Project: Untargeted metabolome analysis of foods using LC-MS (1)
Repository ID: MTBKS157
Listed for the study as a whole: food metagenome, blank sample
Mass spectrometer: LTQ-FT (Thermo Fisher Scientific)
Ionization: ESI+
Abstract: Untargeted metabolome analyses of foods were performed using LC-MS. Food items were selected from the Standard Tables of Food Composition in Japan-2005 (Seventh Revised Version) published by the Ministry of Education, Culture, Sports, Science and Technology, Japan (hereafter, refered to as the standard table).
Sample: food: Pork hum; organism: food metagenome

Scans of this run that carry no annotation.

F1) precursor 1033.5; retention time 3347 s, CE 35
         m/z    Abundance
=========================
       310.4         1000
       386.4           72
       494.1          127
       624.1          200
       746.6          145
       819.5          119
       827.6           37
       896.4          170
      1004.9          350
      1006.8          117

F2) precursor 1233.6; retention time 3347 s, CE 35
         m/z    Abundance
=========================
       548.8          417
       736.6         1000

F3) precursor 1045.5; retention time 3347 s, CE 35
         m/z    Abundance
=========================
       724.8          292
       801.4          307
       826.3         1000
       879.4          404
       927.7          250
       959.5          391
      1023.9          148

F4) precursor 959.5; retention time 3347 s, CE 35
         m/z    Abundance
=========================
       458.4          112
       503.3          308
       647.2           43
       653.4          164
       664.6           46
       815.3          596
       848.6          362
       892.4          172
       897.6          179
       920.2         1000
       930.3          136
       942.4          122
       947.5           66
       949.1          103

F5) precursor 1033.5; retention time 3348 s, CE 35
         m/z    Abundance
=========================
       312.3          810
       437.6          209
       438.6          250
       529.4          245
       660.5          424
       852.4         1000
       909.6          960
       911.1          462
       911.8          651
       929.5          766
      1008.1          270
      1012.2          752

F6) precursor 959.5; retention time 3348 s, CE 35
         m/z    Abundance
=========================
       327.3          161
       457.4          471
       497.2          217
       597.7          236
       603.6          263
       615.4          220
       777.7          373
       829.2          242
       830.2          471
       847.8          318
       869.6          507
       888.5          293
       921.0         1000
       923.2          403

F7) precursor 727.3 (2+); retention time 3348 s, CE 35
         m/z    Abundance
=========================
       383.3          462
       385.5          402
       466.8          476
       496.0          660
       613.0         1000
       621.0          543
       635.3          704
       647.2          482
       709.4          302
       845.3          391
       908.4          663
      1091.6          413
      1119.7          311
      1370.0          549

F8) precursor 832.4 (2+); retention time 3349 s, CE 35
         m/z    Abundance
=========================
       475.4           49
       480.3           36
       508.3          210
       509.5           25
       607.3          594
       608.3           44
       685.5           28
       757.9           61
       759.4           26
       908.7           72
      1057.6         1000
      1058.6          118
      1156.4           65
      1189.6           48

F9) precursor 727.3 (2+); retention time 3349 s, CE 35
         m/z    Abundance
=========================
       542.5          320
       557.9          290
       573.9          433
       608.5          401
       638.3          252
       671.9          219
       677.3          289
       691.0          812
       692.8          634
       776.4         1000
       843.5          513
       880.2          795
       888.9          984
       900.1          363

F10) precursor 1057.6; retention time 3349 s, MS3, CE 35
         m/z    Abundance
=========================
       419.1          136
       427.3          111
       453.2          102
       455.2           86
       538.5           96
       566.4          151
       583.4          633
       682.5           94
       763.6          104
       809.5           72
       880.7          281
       908.5         1000
       960.5          190
      1039.6          155

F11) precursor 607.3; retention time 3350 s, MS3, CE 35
         m/z    Abundance
=========================
       296.3           44
       312.0           25
       381.5           20
       409.1           34
       413.4           64
       480.1           90
       508.2         1000
       579.4          106

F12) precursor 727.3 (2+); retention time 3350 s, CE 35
         m/z    Abundance
=========================
       551.0          267
       558.5          454
       568.3          512
       662.7          708
       700.0         1000
       708.0          349
       709.4          367
       712.3          477
       717.2          607
       746.8          257
       902.3          405
       933.4          447
       968.2          293
      1050.8          349

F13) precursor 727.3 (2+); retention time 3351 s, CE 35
         m/z    Abundance
=========================
       284.5          357
       471.3          557
       499.1          325
       555.2          586
       588.5          398
       600.4          488
       638.6          253
       677.9          254
       699.0          659
       705.4          331
       791.8         1000
       997.9          230
      1031.0          282
      1338.0          645

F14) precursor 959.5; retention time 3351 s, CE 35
         m/z    Abundance
=========================
       427.0          523
       649.5          194
       653.6          220
       670.5          226
       713.3          372
       825.6          154
       848.2          271
       863.7          174
       884.4          174
       899.8          231
       905.5         1000
       911.6          375
       917.7          156
       946.0          392

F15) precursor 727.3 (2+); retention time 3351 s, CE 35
         m/z    Abundance
=========================
       555.2          596
       601.2          177
       631.4          700
       648.1          748
       695.7          197
       794.6          323
       798.3          274
       828.0          767
       855.3          587
       899.3         1000
       912.6          728
       934.8          903
      1022.4          383
      1309.1          308

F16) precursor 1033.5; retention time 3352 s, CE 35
         m/z    Abundance
=========================
       278.6          191
       705.7          106
       766.8          118
       967.7          933
       970.4          273
       996.0          180
      1012.7         1000

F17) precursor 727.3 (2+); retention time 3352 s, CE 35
         m/z    Abundance
=========================
       419.5          165
       461.4          194
       577.1          183
       581.0          262
       690.3          188
       693.7          342
       695.3          186
       704.6          708
       708.7          209
       709.7          273
       851.5         1000
       890.6          357
       955.6          285
       997.6          460

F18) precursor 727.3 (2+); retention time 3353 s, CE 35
         m/z    Abundance
=========================
       530.3          769
       565.3          306
       636.8          206
       691.6          303
       698.3          820
       713.5          985
       762.0          210
       767.2          316
       776.3          483
       800.9         1000
       933.8          719
       991.0          351
      1222.5          250
      1342.7          419

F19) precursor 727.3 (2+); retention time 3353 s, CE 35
         m/z    Abundance
=========================
       510.5          365
       533.8          464
       660.2          376
       675.6         1000
       699.1          434
       703.2          344
       709.4          604
       710.5          565
       798.8          570
       858.0          951
       898.7          638
       960.0          837
      1025.1          373
      1232.7          573

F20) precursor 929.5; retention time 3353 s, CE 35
         m/z    Abundance
=========================
       294.9          126
       573.5           87
       710.2          244
       719.4           54
       729.5           62
       791.3          154
       814.9          384
       838.6          403
       841.7           80
       878.9          153
       880.2         1000
       885.4           52
       898.3          285
       910.8          367

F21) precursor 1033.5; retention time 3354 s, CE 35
         m/z    Abundance
=========================
       830.6          303
       859.5          339
       883.5          255
       944.6          196
       989.5         1000
      1007.7          159
      1010.7          316
      1017.4          116

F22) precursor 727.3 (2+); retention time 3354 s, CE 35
         m/z    Abundance
=========================
       478.4          316
       508.2          396
       549.3          434
       596.0          673
       646.7          543
       670.3         1000
       692.6          360
       709.6          529
       762.0          625
       762.9          376
       788.7          938
       817.0          879
       855.5          557
       919.9          700

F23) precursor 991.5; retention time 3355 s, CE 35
         m/z    Abundance
=========================
       307.2          355
       472.7          361
       473.6          401
       631.2          644
       675.4          399
       731.5          462
       771.5          434
       829.0          454
       841.5          322
       885.5          402
       908.3         1000
       909.5          944
       972.7          586
       973.4          739

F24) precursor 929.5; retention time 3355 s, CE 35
         m/z    Abundance
=========================
       400.2          692
       424.7          188
       484.9          887
       581.7          530
       708.3          208
       711.8          659
       831.0         1000
       845.5          642
       862.5          334
       894.0          287
       898.0          227

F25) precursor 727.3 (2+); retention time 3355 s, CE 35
         m/z    Abundance
=========================
       205.0          622
       685.3         1000
       711.6          797
      1028.1          926

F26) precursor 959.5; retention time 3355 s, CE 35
         m/z    Abundance
=========================
       299.2          296
       363.0          463
       364.2          340
       429.2          217
       652.6          214
       696.6           69
       769.4          858
       771.4          328
       821.7         1000
       888.0          730
       899.6          493
       900.4           97
       914.4          407
       937.7          824

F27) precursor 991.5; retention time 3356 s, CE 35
         m/z    Abundance
=========================
       425.3           51
       437.3          122
       455.0          129
       473.2          109
       558.2          184
       569.6          127
       593.5           60
       613.4          115
       651.3          100
       688.1          156
       713.1          110
       751.1          160
       937.5          317
       964.8         1000

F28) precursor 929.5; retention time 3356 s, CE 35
         m/z    Abundance
=========================
       501.8         1000
       682.7          274
       693.4          266
       858.0          783
       903.5          767

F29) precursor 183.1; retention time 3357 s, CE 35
         m/z    Abundance
=========================
       110.8           17
       128.9          100
       141.8           19
       146.9          435
       164.9         1000

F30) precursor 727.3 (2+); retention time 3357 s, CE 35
         m/z    Abundance
=========================
       626.5          259
       657.4          444
       664.1          275
       685.1          397
       699.2          719
       704.0          510
       707.1          452
       710.4         1000
       763.3          317
       795.3          555
       799.4          455
       871.2          257
       872.9          363
       922.5          442
